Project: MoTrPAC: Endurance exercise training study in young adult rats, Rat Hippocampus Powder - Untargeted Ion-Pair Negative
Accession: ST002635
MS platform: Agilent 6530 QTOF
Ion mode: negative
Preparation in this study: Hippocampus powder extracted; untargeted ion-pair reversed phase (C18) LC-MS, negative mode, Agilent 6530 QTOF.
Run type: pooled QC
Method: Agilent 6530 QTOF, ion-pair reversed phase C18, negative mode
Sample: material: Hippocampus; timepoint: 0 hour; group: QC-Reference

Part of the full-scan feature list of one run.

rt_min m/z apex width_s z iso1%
11.38 571.854 3.1e3 8 - -
11.38 873.068 2.1e3 5 - -
11.38 895.048 1.7e3 8 - -
11.38 810.071 1.4e3 6 1 46
11.38 1122.996 1.2e3 6 - -
11.38 1149.984 1.2e3 5 - -
11.39 486.877 2.7e3 8 - -
11.39 259.001 1.4e3 14 - -
11.41 996.008 4.0e3 6 - -
11.41 1062.015 2.1e3 6 - -
11.41 966.001 1.7e3 7 - -
11.46 399.322 3.8e3 9 - -
11.47 808.118 2.3e3 7 1 35
11.47 143.107 1.2e3 5 - -
11.51 402.297 3.3e3 10 1 34
11.51 339.302 2.4e3 7 - -
11.51 162.998 1.1e3 9 - -
11.52 119.036 1.1e3 9 - -
11.54 967.058 1.5e3 9 1 34
11.54 882.078 1.4e3 5 - -
11.56 231.943 2.2e3 16 - -
11.56 369.239 1.4e3 7 - -
11.56 919.022 1.3e3 9 - -
11.56 712.123 1.2e3 7 - -
11.56 1137.011 1.0e3 9 - -
11.67 477.185 4.5e3 6 1 18
11.67 168.989 2.7e3 7 - -
11.71 280.159 1.3e3 5 - -
11.76 357.312 2.4e3 9 - -
11.79 401.898 2.4e3 20 - -
11.81 485.334 1.9e3 8 1 30
11.81 259.001 1.8e3 16 - -
11.81 403.212 1.1e3 4 - -
11.82 375.277 1.5e3 4 - -
11.89 180.989 1.5e3 10 - -
11.91 307.982 1.3e3 6 - -
11.96 343.260 1.4e3 11 - -
11.97 244.986 2.7e3 10 - -
11.97 509.190 1.7e3 10 - -
12.01 1053.535 1.0e3 4 - -
12.01 954.989 1.0e3 6 2 118
12.02 357.312 2.4e3 6 1 22
12.07 390.001 1.6e3 14 - -
12.07 433.274 1.3e3 7 - -
12.09 469.030 2.8e3 8 1 29
12.09 472.004 2.0e3 9 - -
12.09 551.031 1.8e3 9 - -
12.09 554.009 1.6e3 9 - -
12.09 595.993 1.3e3 6 - -
12.09 513.992 1.2e3 7 - -
12.09 636.012 1.0e3 8 - -
12.11 510.949 1.9e3 10 - -
12.11 305.022 1.8e3 7 - -
12.11 511.017 1.5e3 7 - -
12.11 593.021 1.0e3 11 - -
12.12 545.015 4.3e3 8 - -
12.12 432.272 3.9e3 9 - -
12.12 836.149 3.0e3 8 1 33
12.12 505.002 2.9e3 13 - -
12.12 587.004 2.8e3 13 - -
12.12 507.976 2.6e3 10 - -
12.12 627.019 2.1e3 10 - -
12.12 589.979 2.1e3 27 - -
12.12 547.990 2.1e3 15 - -
12.12 669.006 1.5e3 9 - -
12.12 709.019 1.1e3 13 - -
12.14 381.009 3.7e3 9 1 19
12.14 465.987 3.3e3 12 - -
12.14 217.003 2.9e3 12 - -
12.14 383.984 1.9e3 10 - -
12.14 665.967 1.7e3 8 - -
12.14 299.005 1.6e3 19 - -
12.14 671.982 1.6e3 6 - -
12.14 468.961 1.5e3 9 - -
12.14 550.963 1.2e3 13 - -
12.14 747.969 1.1e3 9 - -
12.14 858.133 1.0e3 9 1 52
12.16 422.998 2.3e3 21 - -
12.16 498.985 1.6e3 10 - -
12.16 662.994 1.5e3 10 - -
12.16 310.904 1.2e3 13 - -
12.16 744.993 1.1e3 8 - -
12.16 340.996 1.0e3 5 - -
12.17 456.996 2.3e3 7 - -
12.17 539.000 2.2e3 8 1 25
12.17 621.003 1.9e3 9 1 30
12.17 541.973 1.3e3 6 - -
12.17 623.977 1.2e3 7 - -
12.17 377.966 1.2e3 11 - -
12.17 705.978 1.1e3 11 - -
12.19 374.993 2.3e3 8 - -
12.19 299.008 2.0e3 10 - -
12.19 583.961 1.8e3 10 - -
12.19 425.973 1.8e3 19 - -
12.19 222.952 1.4e3 11 - -
12.19 280.159 1.1e3 5 - -
12.19 638.983 1.1e3 19 - -
12.21 225.926 3.4e3 20 - -
12.21 501.957 1.7e3 7 - -
12.21 580.989 1.5e3 15 1 25
12.21 556.979 1.1e3 14 - -
12.22 119.036 1.6e3 9 - -
12.24 389.241 1.7e3 8 - -
12.27 427.354 1.8e3 7 - -
12.27 395.882 1.3e3 31 - -
12.29 276.992 1.5e3 12 - -
12.29 218.986 1.1e3 7 - -
12.31 430.329 2.4e3 7 1 26
12.31 735.792 1.3e3 29 - -
12.31 380.281 1.1e3 9 - -
12.31 650.815 1.1e3 14 - -
12.32 262.977 1.5e3 6 - -
12.36 408.055 1.1e3 5 - -
12.39 551.036 1.2e3 7 - -
12.46 924.127 1.6e3 6 - -
12.46 669.007 1.0e3 10 - -
12.47 414.260 4.0e3 7 1 35
12.47 754.170 1.2e3 6 - -
12.47 850.164 1.2e3 6 - -
12.49 1009.103 1.2e3 7 - -
12.49 463.020 1.2e3 10 - -
12.49 529.031 1.1e3 8 - -
12.51 405.228 1.6e3 7 - -
12.51 1179.059 1.2e3 5 - -
12.52 551.028 1.4e3 5 - -
12.56 399.323 1.9e3 29 1 29
12.56 347.010 1.3e3 34 - -
12.57 565.835 1.0e3 18 - -
12.57 437.021 1.0e3 6 - -
12.59 551.038 1.4e3 5 - -
12.61 905.747 1.1e3 42 - -
12.61 465.994 1.1e3 7 - -
12.64 512.269 4.2e3 7 1 40
12.64 990.726 1.2e3 51 - -
12.64 679.028 1.1e3 7 - -
12.64 760.479 1.0e3 5 - -
12.66 514.285 4.6e3 8 1 36
12.67 484.376 1.9e3 6 - -
12.69 515.026 1.2e3 8 - -
12.71 984.998 1.5e3 18 - -
12.71 603.034 1.3e3 11 - -
12.71 547.024 1.2e3 11 - -
12.71 655.040 1.2e3 11 - -
12.71 633.028 1.2e3 11 1 56
12.71 599.025 1.2e3 12 - -
12.72 629.026 1.4e3 12 - -
12.72 643.037 1.4e3 10 - -
12.72 587.020 1.3e3 9 - -
12.72 669.029 1.3e3 12 - -
12.74 687.033 1.8e3 12 - -
12.74 623.039 1.6e3 13 - -
12.74 343.259 1.3e3 8 - -
12.74 595.998 1.2e3 12 - -
12.74 541.036 1.1e3 16 - -
12.74 703.042 1.0e3 13 - -
12.76 573.038 1.5e3 14 - -
12.76 633.037 1.4e3 7 - -
12.76 719.035 1.4e3 11 - -
12.76 653.037 1.3e3 8 - -
12.76 616.293 1.2e3 7 - -
12.76 497.014 1.1e3 5 - -
12.77 513.999 1.6e3 8 - -
12.79 609.036 1.7e3 12 - -
12.79 561.036 1.5e3 9 - -
12.79 665.042 1.2e3 10 - -
12.79 328.197 1.1e3 29 - -
12.81 593.022 1.9e3 5 - -
12.81 474.981 1.6e3 23 - -
12.81 635.032 1.3e3 12 - -
12.81 721.035 1.2e3 7 - -
12.81 685.034 1.2e3 17 - -
12.81 783.057 1.1e3 11 - -
12.82 425.339 2.0e3 9 - -
12.82 589.029 1.4e3 16 - -
12.82 431.288 1.4e3 7 - -
12.82 745.029 1.3e3 8 - -
12.82 537.034 1.2e3 13 - -
12.82 489.024 1.2e3 13 - -
12.82 569.037 1.1e3 14 1 59
12.84 864.180 3.7e3 7 1 30
12.84 474.234 2.1e3 4 - -
12.84 545.027 1.9e3 21 - -
12.84 886.163 1.4e3 6 - -
12.84 525.031 1.1e3 10 - -
12.84 326.990 1.1e3 8 - -
12.86 591.038 1.6e3 28 - -
12.86 553.029 1.2e3 11 - -
12.86 429.010 1.2e3 7 - -
12.87 725.025 2.0e3 11 - -
12.87 531.022 1.4e3 7 - -
12.87 636.015 1.1e3 21 - -
12.87 795.035 1.0e3 9 - -
12.89 593.031 2.2e3 6 - -
12.89 587.033 1.8e3 9 - -
12.89 647.034 1.7e3 16 - -
12.89 579.033 1.7e3 14 - -
12.89 849.048 1.6e3 11 - -
12.89 765.054 1.5e3 8 - -
12.89 621.042 1.5e3 6 - -
12.89 653.045 1.4e3 11 - -
